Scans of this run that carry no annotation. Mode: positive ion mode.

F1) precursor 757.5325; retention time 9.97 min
(184.0771, 100%) | (757.5326, 25%) | (575.5120, 14%) | (133.0881, 13%) | (601.5352, 10%) | (89.0629, 6%) | (147.1051, 6%) | (177.1160, 6%) | (754.4794, 5%) | (755.4836, 5%) | (185.0821, 5%) | (754.9813, 4%) | (101.0618, 4%) | (576.5198, 4%) | (191.1302, 4%) | (602.5330, 4%) | (103.0779, 3%) | (613.5295, 3%) | (199.0970, 3%) | (755.9928, 3%) | (599.5281, 3%) | (614.5330, 3%) | (165.1033, 3%) | (417.2574, 3%) | (365.1154, 2%) | (215.1495, 2%) | (205.1451, 2%) | (213.1167, 2%)

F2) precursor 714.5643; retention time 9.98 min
(262.2576, 100%) | (575.5138, 45%) | (184.0763, 28%) | (516.4863, 21%) | (263.2614, 20%) | (534.4991, 17%) | (576.5159, 16%) | (280.2693, 12%) | (250.2566, 10%) | (517.4888, 8%) | (696.5541, 8%) | (133.0880, 7%) | (571.4808, 6%) | (535.5004, 6%) | (504.4880, 6%) | (245.2302, 5%) | (518.5023, 5%) | (233.2297, 5%) | (272.2622, 5%) | (697.5547, 4%) | (177.1162, 4%) | (147.1181, 3%) | (505.4912, 3%) | (89.0626, 3%) | (572.4858, 3%) | (191.1305, 2%) | (251.2608, 2%) | (95.0883, 2%)

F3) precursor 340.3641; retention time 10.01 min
(340.3641, 100%) | (88.0784, 11%) | (184.0779, 3%) | (236.2444, 1%) | (338.3441, 1%) | (125.0024, 1%) | (145.0523, 1%) | (130.1279, 1%) | (270.3182, 1%)

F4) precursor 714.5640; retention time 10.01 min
(262.2579, 100%) | (575.5153, 52%) | (184.0770, 30%) | (516.4858, 24%) | (263.2593, 20%) | (534.4995, 19%) | (576.5169, 18%) | (280.2689, 15%) | (517.4878, 10%) | (250.2586, 9%) | (272.2633, 8%) | (535.5031, 7%) | (518.5027, 7%) | (504.4867, 7%) | (696.5546, 6%) | (133.0900, 6%) | (89.0614, 6%) | (571.4867, 5%) | (245.2318, 5%) | (233.2326, 4%) | (577.5231, 4%) | (135.1196, 3%) | (697.5598, 3%) | (281.2724, 3%) | (505.4860, 3%) | (519.5048, 3%) | (254.2528, 3%) | (306.2852, 3%)

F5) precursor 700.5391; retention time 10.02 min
(184.0772, 100%) | (563.5150, 26%) | (337.2802, 24%) | (339.2949, 12%) | (599.5134, 7%) | (564.5138, 7%) | (89.0619, 6%) | (338.2816, 6%) | (514.4687, 5%) | (601.5254, 5%) | (185.0786, 5%) | (133.0889, 4%) | (109.1038, 4%) | (365.1151, 4%) | (146.9844, 4%) | (262.2595, 4%) | (279.2742, 4%) | (263.2437, 3%) | (600.5217, 3%) | (638.4592, 3%) | (698.4616, 3%) | (147.1034, 3%) | (177.1133, 3%) | (191.1310, 3%) | (559.5164, 3%) | (364.2647, 2%) | (125.0040, 2%) | (603.5399, 2%)

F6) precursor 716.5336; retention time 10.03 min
(575.5134, 100%) | (184.0763, 96%) | (576.5162, 44%) | (262.2570, 12%) | (147.1033, 9%) | (577.5203, 9%) | (133.0898, 8%) | (263.2438, 7%) | (89.0619, 7%) | (177.1143, 6%) | (239.2420, 6%) | (337.2834, 6%) | (599.5101, 6%) | (313.2820, 5%) | (185.0798, 5%) | (191.1322, 5%) | (516.4872, 4%) | (306.2868, 4%) | (280.2680, 4%) | (103.0768, 3%) | (158.0974, 3%) | (282.2823, 3%) | (713.1486, 3%) | (713.4709, 3%) | (199.0993, 3%) | (365.1100, 3%) | (235.1604, 3%) | (151.0894, 3%)

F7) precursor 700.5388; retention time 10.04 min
(184.0768, 100%) | (337.2794, 30%) | (563.5150, 18%) | (339.2950, 11%) | (599.5147, 9%) | (338.2812, 8%) | (564.5201, 6%) | (600.5137, 5%) | (601.5280, 5%) | (279.2737, 4%) | (364.2678, 4%) | (638.4586, 4%) | (365.1112, 3%) | (95.0885, 3%) | (340.3003, 3%) | (514.4730, 3%) | (698.4626, 3%) | (89.0623, 3%) | (603.5483, 3%) | (185.0793, 3%) | (559.5237, 3%) | (133.0874, 2%) | (177.1159, 2%) | (147.1011, 2%) | (265.2574, 2%) | (560.5183, 2%) | (362.2551, 2%) | (125.0028, 2%)

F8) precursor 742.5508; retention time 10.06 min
(601.5300, 100%) | (602.5326, 41%) | (184.0765, 13%) | (603.5384, 11%) | (339.2961, 4%) | (265.2574, 3%) | (263.2410, 3%) | (95.0878, 3%) | (337.2792, 3%) | (306.2854, 3%) | (133.0896, 3%) | (89.0615, 3%) | (109.1035, 2%) | (121.1040, 2%) | (135.1190, 2%) | (604.5392, 1%) | (123.1216, 1%) | (245.2281, 1%) | (247.2475, 1%) | (149.1368, 1%) | (107.0882, 1%) | (103.0787, 1%) | (177.1145, 1%) | (599.5110, 1%) | (83.0874, 1%) | (137.1352, 1%) | (335.2653, 1%)

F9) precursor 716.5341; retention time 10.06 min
(575.5132, 100%) | (184.0767, 85%) | (576.5179, 37%) | (133.0880, 11%) | (577.5198, 9%) | (177.1157, 8%) | (599.5180, 7%) | (239.2427, 6%) | (263.2400, 6%) | (306.2850, 6%) | (621.4928, 5%) | (185.0807, 5%) | (147.1036, 5%) | (191.1346, 5%) | (89.0620, 5%) | (313.2784, 5%) | (337.2792, 4%) | (151.0895, 3%) | (159.1408, 3%) | (575.4371, 3%) | (103.0766, 3%) | (713.1506, 3%) | (601.5229, 3%) | (600.5187, 3%) | (365.1082, 2%) | (572.5017, 2%) | (199.0973, 2%) | (104.1109, 2%)

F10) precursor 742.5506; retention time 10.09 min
(601.5305, 100%) | (602.5331, 49%) | (184.0769, 16%) | (603.5368, 11%) | (598.5013, 8%) | (133.0874, 4%) | (339.2958, 4%) | (306.2845, 3%) | (263.2414, 3%) | (265.2584, 3%) | (599.5041, 3%) | (177.1162, 2%) | (121.1027, 2%) | (109.1025, 2%) | (95.0881, 2%) | (337.2792, 2%) | (308.2992, 2%) | (149.1348, 2%) | (89.0614, 2%) | (135.1200, 2%) | (604.5358, 2%) | (335.2633, 2%) | (247.2476, 1%) | (597.5003, 1%) | (304.2706, 1%) | (600.5156, 1%) | (107.0885, 1%) | (147.1028, 1%)

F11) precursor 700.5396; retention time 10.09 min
(184.0770, 100%) | (337.2809, 58%) | (563.5106, 20%) | (338.2847, 15%) | (339.2951, 11%) | (364.2675, 10%) | (599.5125, 8%) | (365.1151, 7%) | (133.0896, 6%) | (600.5134, 5%) | (279.2737, 5%) | (564.5194, 5%) | (559.5204, 5%) | (601.5338, 4%) | (514.4703, 4%) | (147.1021, 4%) | (185.0805, 4%) | (121.1054, 3%) | (698.4617, 3%) | (560.5281, 3%) | (603.5407, 3%) | (266.2898, 3%) | (149.1335, 3%) | (109.1045, 3%) | (362.2509, 3%) | (263.2391, 2%) | (698.1445, 2%) | (95.0888, 2%)

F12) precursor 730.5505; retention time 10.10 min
(589.5296, 100%) | (590.5319, 41%) | (184.0771, 21%) | (133.0887, 12%) | (727.4871, 11%) | (591.5343, 11%) | (147.1051, 8%) | (728.5045, 8%) | (729.0109, 6%) | (89.0625, 6%) | (727.9916, 5%) | (251.2392, 4%) | (177.1170, 4%) | (365.1121, 4%) | (265.2616, 4%) | (103.0779, 3%) | (129.0941, 3%) | (151.1507, 3%) | (135.1187, 3%) | (727.8163, 3%) | (191.1297, 3%) | (728.1448, 3%) | (727.5858, 3%) | (151.0851, 3%) | (294.2899, 2%) | (149.1361, 2%) | (287.1791, 2%) | (87.0462, 2%)

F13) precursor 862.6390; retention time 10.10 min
(264.2737, 100%) | (520.5187, 86%) | (521.5217, 32%) | (265.2783, 18%) | (502.5085, 17%) | (282.2849, 16%) | (844.6291, 16%) | (845.6326, 9%) | (252.2729, 9%) | (503.5109, 7%) | (522.5255, 7%) | (490.5078, 6%) | (846.6349, 3%) | (504.5195, 3%) | (283.2867, 3%) | (236.2414, 3%) | (133.0883, 3%) | (266.2816, 3%) | (253.2782, 2%) | (256.2685, 2%) | (491.5075, 2%) | (682.5778, 2%) | (147.1057, 2%) | (860.0913, 2%) | (365.1117, 1%) | (601.5276, 1%) | (89.0618, 1%) | (538.5371, 1%)

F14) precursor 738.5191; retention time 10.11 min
(597.4978, 100%) | (598.5010, 47%) | (601.5294, 32%) | (599.5049, 10%) | (602.5331, 10%) | (263.2421, 5%) | (306.2843, 5%) | (337.2791, 4%) | (135.1190, 4%) | (335.2629, 4%) | (121.1039, 3%) | (304.2718, 3%) | (95.0878, 3%) | (133.0897, 3%) | (109.1042, 3%) | (123.1202, 2%) | (107.0884, 2%) | (149.1347, 2%) | (261.2280, 2%) | (184.0763, 2%) | (161.1363, 2%) | (175.1517, 1%) | (93.0722, 1%) | (147.1199, 1%) | (89.0626, 1%) | (177.1162, 1%) | (163.1512, 1%) | (245.2318, 1%)

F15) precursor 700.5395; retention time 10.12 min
(184.0767, 100%) | (337.2801, 69%) | (563.5138, 18%) | (338.2843, 17%) | (339.2938, 14%) | (364.2685, 10%) | (599.5130, 10%) | (559.5198, 7%) | (365.1111, 6%) | (564.5175, 5%) | (600.5160, 5%) | (601.5251, 5%) | (133.0904, 5%) | (266.2880, 5%) | (263.2416, 5%) | (279.2744, 4%) | (560.5244, 4%) | (185.0794, 4%) | (135.1186, 4%) | (109.1033, 3%) | (95.0891, 3%) | (698.4675, 3%) | (89.0619, 3%) | (362.2532, 3%) | (340.2944, 3%) | (514.4700, 3%) | (137.1373, 3%) | (638.4686, 2%)

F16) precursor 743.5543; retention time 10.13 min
(601.5291, 100%) | (602.5342, 35%) | (599.5061, 20%) | (184.0764, 15%) | (603.5353, 9%) | (598.5021, 8%) | (600.5062, 4%) | (263.2417, 4%) | (339.2935, 4%) | (95.0875, 4%) | (306.2848, 4%) | (265.2533, 4%) | (337.2787, 3%) | (133.0868, 3%) | (109.1028, 3%) | (597.4965, 2%) | (121.1037, 2%) | (123.1204, 2%) | (135.1185, 2%) | (89.0623, 2%) | (308.3003, 2%) | (304.2669, 2%) | (177.1138, 2%) | (147.1032, 2%) | (97.1039, 2%) | (151.1515, 1%) | (137.1362, 1%) | (261.2234, 1%)

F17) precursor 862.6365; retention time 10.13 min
(264.2743, 100%) | (520.5200, 73%) | (521.5217, 29%) | (860.1029, 27%) | (282.2831, 26%) | (502.5078, 22%) | (133.0888, 22%) | (859.6025, 21%) | (265.2760, 19%) | (844.6302, 17%) | (860.6033, 14%) | (824.4100, 11%) | (599.5098, 11%) | (365.1128, 10%) | (252.2688, 10%) | (191.1284, 10%) | (861.0945, 9%) | (845.6307, 9%) | (89.0625, 8%) | (597.4948, 8%) | (490.5132, 8%) | (842.4116, 7%) | (177.1155, 7%) | (184.0789, 6%) | (245.9244, 6%) | (474.1572, 5%) | (117.0944, 5%) | (236.2405, 5%)

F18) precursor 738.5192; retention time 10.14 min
(597.4982, 100%) | (598.5015, 44%) | (601.5299, 24%) | (599.5042, 8%) | (602.5308, 6%) | (263.2406, 4%) | (121.1042, 4%) | (135.1190, 4%) | (306.2857, 4%) | (95.0877, 4%) | (261.2242, 3%) | (337.2804, 3%) | (335.2654, 3%) | (304.2675, 3%) | (123.1191, 3%) | (109.1044, 3%) | (133.1014, 2%) | (107.0878, 2%) | (93.0728, 2%) | (137.1331, 2%) | (149.1346, 2%) | (81.0726, 2%) | (161.1368, 2%) | (184.0774, 2%) | (89.0616, 2%) | (600.5049, 1%) | (163.1512, 1%) | (147.1195, 1%)

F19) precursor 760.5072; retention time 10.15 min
(184.0764, 100%) | (164.0110, 88%) | (575.5144, 84%) | (133.0883, 65%) | (760.5036, 48%) | (619.4779, 43%) | (597.4979, 38%) | (576.5190, 31%) | (89.0624, 31%) | (120.9690, 28%) | (601.5305, 28%) | (717.4553, 27%) | (620.4828, 27%) | (177.1162, 22%) | (191.1326, 20%) | (718.4595, 19%) | (757.5284, 19%) | (147.1076, 17%) | (623.5093, 17%) | (598.4985, 17%) | (365.1132, 16%) | (213.1125, 12%) | (602.5381, 12%) | (165.1048, 10%) | (87.0455, 10%) | (758.5065, 10%) | (577.5199, 10%) | (721.4888, 9%)

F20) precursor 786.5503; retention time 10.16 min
(184.0764, 100%) | (786.5513, 69%) | (601.5301, 35%) | (133.0875, 21%) | (602.5311, 17%) | (89.0626, 12%) | (185.0809, 9%) | (177.1180, 9%) | (191.1316, 8%) | (783.5933, 8%) | (147.1043, 8%) | (199.0968, 6%) | (783.4852, 6%) | (158.0960, 6%) | (164.0132, 6%) | (365.1166, 6%) | (505.3415, 5%) | (129.0909, 4%) | (747.5085, 4%) | (603.5400, 4%) | (186.1279, 4%) | (627.5486, 4%) | (649.5180, 4%) | (187.1168, 4%) | (723.4615, 4%) | (784.7122, 4%) | (339.2967, 3%) | (213.1146, 3%)

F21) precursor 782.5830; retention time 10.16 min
(184.0770, 100%) | (133.0882, 12%) | (782.5768, 11%) | (601.5283, 11%) | (779.5455, 9%) | (185.0802, 7%) | (147.1050, 7%) | (89.0607, 6%) | (177.1155, 5%) | (602.5344, 5%) | (780.0424, 4%) | (117.0923, 4%) | (780.8593, 3%) | (103.0789, 3%) | (191.1293, 3%) | (447.2999, 2%) | (780.5311, 2%) | (199.0982, 2%) | (173.1007, 2%) | (145.1252, 2%) | (87.0469, 2%) | (173.1203, 2%) | (208.0027, 2%) | (637.4044, 2%) | (249.1803, 2%) | (143.1107, 2%) | (180.1082, 2%) | (213.1121, 2%)

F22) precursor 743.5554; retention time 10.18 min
(601.5281, 100%) | (602.5330, 38%) | (184.0770, 14%) | (603.5377, 8%) | (599.5069, 8%) | (265.2567, 5%) | (306.2848, 4%) | (339.2953, 4%) | (337.2766, 3%) | (263.2423, 2%) | (89.0625, 2%) | (133.0906, 2%) | (177.1150, 2%) | (598.5012, 2%) | (308.2998, 2%) | (600.5089, 2%) | (135.1192, 2%) | (95.0872, 2%) | (109.1033, 2%) | (147.1061, 2%) | (341.3147, 1%) | (191.1314, 1%) | (304.2714, 1%) | (121.1034, 1%) | (604.5378, 1%) | (601.4172, 1%) | (185.0796, 1%) | (123.1196, 1%)

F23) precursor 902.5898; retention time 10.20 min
(599.5134, 100%) | (600.5162, 43%) | (601.5193, 11%) | (902.5897, 6%) | (188.0958, 6%) | (818.5482, 6%) | (220.0425, 5%) | (304.0845, 5%) | (263.2415, 3%) | (819.5519, 3%) | (206.1065, 3%) | (286.0752, 2%) | (866.5672, 2%) | (884.5721, 2%) | (268.0638, 2%) | (337.2822, 2%) | (867.5791, 1%) | (152.0740, 1%) | (602.5288, 1%)

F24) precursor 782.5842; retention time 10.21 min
(184.0768, 100%) | (601.5272, 13%) | (133.0876, 12%) | (782.5816, 11%) | (89.0624, 9%) | (177.1153, 7%) | (780.0464, 6%) | (185.0788, 6%) | (779.5292, 5%) | (780.8549, 5%) | (147.1037, 5%) | (365.1106, 5%) | (780.5348, 4%) | (602.5287, 4%) | (191.1301, 4%) | (205.1448, 3%) | (159.1417, 3%) | (216.1425, 3%) | (209.1338, 2%) | (103.0793, 2%) | (639.5437, 2%) | (101.0604, 2%) | (208.0008, 2%) | (187.1150, 2%) | (199.1006, 2%) | (297.1959, 2%) | (87.0458, 2%) | (151.0837, 2%)

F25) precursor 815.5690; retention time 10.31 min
(815.5701, 100%) | (264.2741, 22%) | (184.0766, 20%) | (673.6221, 17%) | (133.0890, 15%) | (278.2869, 13%) | (89.0615, 13%) | (813.5246, 10%) | (632.6389, 10%) | (794.7034, 8%) | (447.3008, 8%) | (365.1127, 7%) | (177.1148, 7%) | (674.6251, 7%) | (147.1052, 7%) | (158.0957, 5%) | (282.2841, 5%) | (186.1263, 5%) | (191.1326, 5%) | (265.2791, 5%) | (233.1807, 4%) | (213.1120, 4%) | (235.1592, 4%) | (621.4241, 4%) | (403.2327, 4%) | (795.7040, 4%) | (679.4690, 4%) | (215.1522, 4%)

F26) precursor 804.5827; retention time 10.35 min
(184.0748, 100%) | (133.0881, 43%) | (147.1036, 36%) | (633.5183, 30%) | (89.0622, 29%) | (365.1100, 27%) | (389.2543, 20%) | (103.0787, 19%) | (447.3022, 18%) | (634.5271, 15%) | (177.1169, 14%) | (195.0913, 14%) | (191.1322, 14%) | (284.0026, 14%) | (235.1614, 13%) | (563.3887, 13%) | (175.1362, 12%) | (117.0923, 11%) | (180.1086, 11%) | (134.0910, 10%) | (159.1425, 10%) | (660.6093, 10%) | (157.1217, 10%) | (679.4676, 10%) | (233.1802, 9%) | (115.0736, 9%) | (519.3221, 9%) | (800.8738, 9%)

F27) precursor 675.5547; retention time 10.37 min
(184.0761, 100%) | (575.5103, 9%) | (365.1068, 7%) | (185.0782, 7%) | (133.0877, 5%) | (577.5291, 3%) | (576.5176, 3%) | (673.4400, 3%) | (309.2846, 2%) | (191.1321, 2%) | (578.5460, 2%) | (673.7998, 2%) | (340.2947, 2%) | (263.2373, 2%) | (95.0907, 2%) | (264.2495, 2%)

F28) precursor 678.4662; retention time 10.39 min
(184.0766, 100%) | (678.4636, 24%) | (185.0812, 9%) | (133.0884, 5%) | (365.1130, 4%) | (309.2883, 3%) | (235.1631, 2%) | (577.5112, 2%) | (89.0597, 2%) | (675.5346, 2%) | (676.5499, 2%) | (147.1057, 2%) | (213.1158, 2%) | (563.3783, 2%) | (186.0836, 2%) | (125.0096, 2%) | (675.4568, 2%)

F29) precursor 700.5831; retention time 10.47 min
(264.2730, 100%) | (184.0767, 22%) | (265.2761, 18%) | (282.2840, 16%) | (520.5171, 14%) | (252.2735, 10%) | (682.5751, 7%) | (502.5054, 6%) | (337.2797, 6%) | (521.5174, 6%) | (683.5783, 4%) | (283.2867, 3%) | (266.2822, 3%) | (365.1085, 3%) | (236.2421, 3%) | (490.5072, 2%) | (504.5212, 2%) | (256.2685, 2%) | (503.5103, 2%) | (253.2758, 2%) | (599.5162, 2%) | (338.2852, 1%) | (600.5154, 1%) | (339.2957, 1%) | (133.0883, 1%)

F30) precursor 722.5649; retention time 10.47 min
(722.5632, 100%) | (133.0894, 13%) | (184.0761, 9%) | (365.1110, 6%) | (719.4946, 5%) | (337.2777, 5%) | (89.0621, 4%) | (621.4963, 4%) | (599.5097, 4%) | (720.5002, 4%) | (185.0791, 4%) | (403.2515, 4%) | (147.1018, 3%) | (191.1270, 3%) | (120.9642, 3%) | (720.3445, 3%) | (180.1084, 3%) | (146.9842, 3%) | (719.5474, 3%) | (417.2529, 3%) | (103.0791, 3%) | (622.4959, 3%) | (363.3001, 2%) | (720.4614, 2%) | (177.1168, 2%) | (159.1413, 2%) | (203.1708, 2%) | (720.0073, 2%)

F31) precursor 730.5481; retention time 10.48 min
(589.5280, 100%) | (184.0765, 59%) | (590.5334, 45%) | (146.9854, 23%) | (727.1577, 22%) | (728.5290, 20%) | (727.4907, 18%) | (133.0881, 14%) | (523.4781, 13%) | (591.5363, 13%) | (147.1053, 12%) | (365.1096, 11%) | (669.4558, 10%) | (726.8342, 10%) | (337.2809, 8%) | (545.4665, 8%) | (727.8366, 7%) | (158.0960, 7%) | (177.1161, 7%) | (89.0610, 6%) | (263.2401, 6%) | (117.0939, 5%) | (205.1497, 5%) | (81.0734, 5%) | (589.4442, 5%) | (306.2798, 5%) | (546.4674, 5%) | (137.1359, 4%)

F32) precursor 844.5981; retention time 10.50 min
(844.5933, 100%) | (659.6065, 13%) | (365.1134, 11%) | (147.1044, 8%) | (133.0880, 8%) | (660.6143, 6%) | (117.0912, 6%) | (184.0754, 6%) | (89.0624, 5%) | (157.1265, 5%) | (447.3050, 5%) | (175.1345, 5%) | (288.1960, 4%) | (115.0763, 4%) | (563.3804, 4%) | (233.1801, 4%) | (191.1294, 3%) | (505.3403, 3%) | (621.4258, 3%) | (679.4891, 3%) | (765.0480, 3%) | (186.1302, 3%) | (389.2528, 3%) | (145.1255, 3%) | (177.1087, 3%) | (244.1725, 3%) | (818.6964, 3%) | (209.1308, 3%)

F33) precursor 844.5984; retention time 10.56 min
(844.5938, 100%) | (659.6094, 11%) | (365.1134, 10%) | (660.6125, 8%) | (133.0882, 7%) | (621.4236, 7%) | (117.0932, 6%) | (89.0626, 5%) | (184.0760, 5%) | (186.1300, 4%) | (389.2549, 4%) | (795.5656, 4%) | (679.4653, 4%) | (790.2020, 4%) | (202.1214, 4%) | (321.9615, 4%) | (175.1325, 4%) | (563.3861, 4%) | (191.1278, 3%) | (177.1132, 3%) | (244.1716, 3%) | (505.3452, 3%) | (816.5565, 3%) | (147.1041, 3%) | (447.3024, 3%) | (737.5132, 3%) | (561.3705, 3%) | (790.8726, 3%)

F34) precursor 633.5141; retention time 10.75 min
(633.5158, 100%) | (365.1123, 31%) | (383.3234, 13%) | (523.4809, 9%) | (524.4811, 9%) | (545.4708, 6%) | (355.2903, 6%) | (505.3434, 5%)

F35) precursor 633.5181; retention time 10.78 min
(633.5161, 100%) | (365.1099, 18%) | (523.4849, 13%) | (383.3228, 13%) | (355.2848, 11%) | (366.1146, 6%) | (356.2892, 6%) | (384.3314, 5%) | (405.3026, 5%) | (631.4178, 4%) | (377.2754, 4%) | (631.5129, 4%) | (447.3097, 4%)

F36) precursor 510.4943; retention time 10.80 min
(236.2407, 100%) | (264.2729, 83%) | (224.2399, 19%) | (265.2744, 18%) | (237.2435, 18%) | (252.2726, 16%) | (282.2822, 14%) | (507.3347, 13%) | (254.2500, 12%) | (255.2535, 6%) | (508.3523, 5%) | (225.2443, 5%)

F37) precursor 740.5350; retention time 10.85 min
(599.5113, 100%) | (600.5171, 40%) | (601.5252, 18%) | (263.2421, 11%) | (306.2838, 10%) | (337.2793, 8%) | (602.5285, 5%) | (95.0879, 4%) | (184.0760, 4%) | (109.1038, 4%) | (597.4976, 4%) | (133.0887, 3%) | (147.1049, 3%) | (460.2953, 3%) | (737.4903, 3%) | (107.0882, 3%) | (149.1339, 3%) | (137.1358, 3%) | (307.2822, 3%) | (163.1529, 3%) | (245.2311, 2%) | (81.0724, 2%) | (723.4849, 2%) | (121.1064, 2%) | (740.5255, 2%) | (175.1483, 2%) | (67.0567, 2%) | (365.1136, 2%)

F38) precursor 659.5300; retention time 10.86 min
(659.5353, 100%) | (549.4980, 12%) | (657.4706, 10%) | (365.1144, 9%) | (355.2869, 8%) | (409.3297, 7%) | (550.5023, 7%) | (377.2695, 6%)

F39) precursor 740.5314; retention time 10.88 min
(599.5128, 100%) | (600.5168, 38%) | (601.5234, 13%) | (263.2411, 12%) | (306.2843, 8%) | (337.2810, 7%) | (602.5299, 4%) | (737.5086, 3%) | (599.4227, 3%) | (95.0874, 3%) | (264.2479, 3%) | (123.1206, 3%) | (149.1349, 2%) | (109.1017, 2%) | (601.4681, 2%) | (121.1041, 2%) | (147.1166, 2%) | (137.1335, 2%) | (133.0936, 2%) | (245.2306, 2%) | (161.1328, 1%) | (307.2833, 1%) | (338.2773, 1%) | (175.1514, 1%) | (193.1617, 1%) | (177.1162, 1%) | (365.1116, 1%) | (89.0613, 1%)

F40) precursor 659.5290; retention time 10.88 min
(659.5295, 100%) | (549.4959, 11%) | (377.2707, 8%) | (657.4430, 8%) | (355.2915, 7%) | (571.4754, 5%) | (381.3050, 4%) | (405.3008, 4%)

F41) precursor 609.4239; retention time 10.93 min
(236.2413, 100%) | (609.4211, 49%) | (254.2530, 18%) | (237.2449, 16%) | (224.2411, 8%) | (250.2562, 8%) | (590.5980, 6%) | (365.1119, 6%) | (264.2745, 5%) | (591.6044, 4%) | (572.5828, 4%) | (225.2454, 3%) | (268.2733, 3%) | (563.3734, 3%) | (505.3437, 3%) | (331.2071, 2%) | (255.2541, 2%) | (327.3448, 2%) | (238.2509, 2%)

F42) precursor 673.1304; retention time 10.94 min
(673.1264, 100%) | (184.0755, 18%) | (507.4084, 15%) | (575.5165, 8%) | (576.5229, 7%) | (389.2497, 5%) | (365.1136, 5%)

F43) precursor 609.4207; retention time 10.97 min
(236.2404, 100%) | (609.4190, 83%) | (254.2533, 22%) | (237.2439, 14%) | (250.2563, 8%) | (224.2440, 6%) | (255.2548, 6%) | (591.6036, 5%) | (590.6072, 5%) | (365.1145, 4%) | (438.2914, 4%) | (354.3730, 3%) | (157.1053, 3%)

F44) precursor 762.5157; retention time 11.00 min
(164.0108, 100%) | (762.5162, 95%) | (621.4952, 70%) | (599.5165, 52%) | (719.4714, 45%) | (622.4933, 33%) | (365.1096, 32%) | (120.9697, 32%) | (600.5180, 25%) | (623.5060, 23%) | (720.4745, 23%) | (439.2343, 14%) | (721.4836, 11%) | (438.2969, 11%) | (759.5140, 10%) | (760.8519, 10%) | (627.5460, 10%) | (532.0333, 10%) | (117.0936, 8%) | (146.0008, 8%) | (679.4703, 8%) | (263.2412, 8%) | (487.3336, 8%) | (157.1196, 8%) | (186.1256, 8%) | (429.2924, 8%) | (759.4549, 8%) | (409.2654, 7%)

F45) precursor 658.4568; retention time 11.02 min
(658.4550, 100%) | (365.1109, 13%) | (355.2903, 6%) | (655.4410, 5%) | (505.3337, 5%) | (655.4050, 5%)

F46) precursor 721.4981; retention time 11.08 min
(721.4919, 100%) | (577.5267, 61%) | (578.5314, 34%) | (365.1074, 22%) | (621.4963, 11%) | (719.4833, 10%) | (429.2906, 8%) | (719.5497, 7%) | (579.5350, 7%) | (623.5163, 7%) | (622.4938, 6%) | (599.5192, 6%) | (244.1721, 6%)

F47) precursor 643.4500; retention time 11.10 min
(643.4412, 100%) | (365.1141, 13%) | (640.4023, 9%)

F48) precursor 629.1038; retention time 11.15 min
(629.1035, 100%) | (365.1119, 12%) | (438.7867, 5%) | (447.3040, 5%) | (366.1216, 4%) | (389.2550, 4%) | (621.4333, 3%) | (467.3294, 3%)

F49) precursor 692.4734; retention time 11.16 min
(692.4775, 100%) | (365.1121, 17%) | (551.5003, 7%) | (575.5100, 6%) | (563.3909, 6%) | (521.4352, 6%) | (573.4997, 5%) | (190.9073, 4%) | (597.4990, 4%) | (612.4004, 4%) | (689.9635, 4%)

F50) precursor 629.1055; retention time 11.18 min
(629.1035, 100%) | (365.1077, 10%) | (447.2964, 4%) | (563.3839, 4%) | (371.2477, 4%) | (389.2619, 3%) | (380.2651, 2%) | (117.0915, 2%)

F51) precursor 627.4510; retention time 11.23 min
(624.0435, 100%) | (624.4310, 46%) | (365.1102, 23%) | (624.7673, 22%) | (542.0203, 17%) | (625.0468, 16%) | (554.3776, 10%) | (621.3975, 10%)

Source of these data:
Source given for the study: food metagenome
Mass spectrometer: maXis
Study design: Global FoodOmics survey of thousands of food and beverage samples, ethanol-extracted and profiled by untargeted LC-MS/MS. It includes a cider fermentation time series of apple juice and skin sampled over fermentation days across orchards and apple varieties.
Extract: ethanol-water
Material: food
Method: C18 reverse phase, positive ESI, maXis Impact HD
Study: GFOP - Food - Plate1-26;28
Tags: Food, Global FoodOmics, GFOP, Beverage
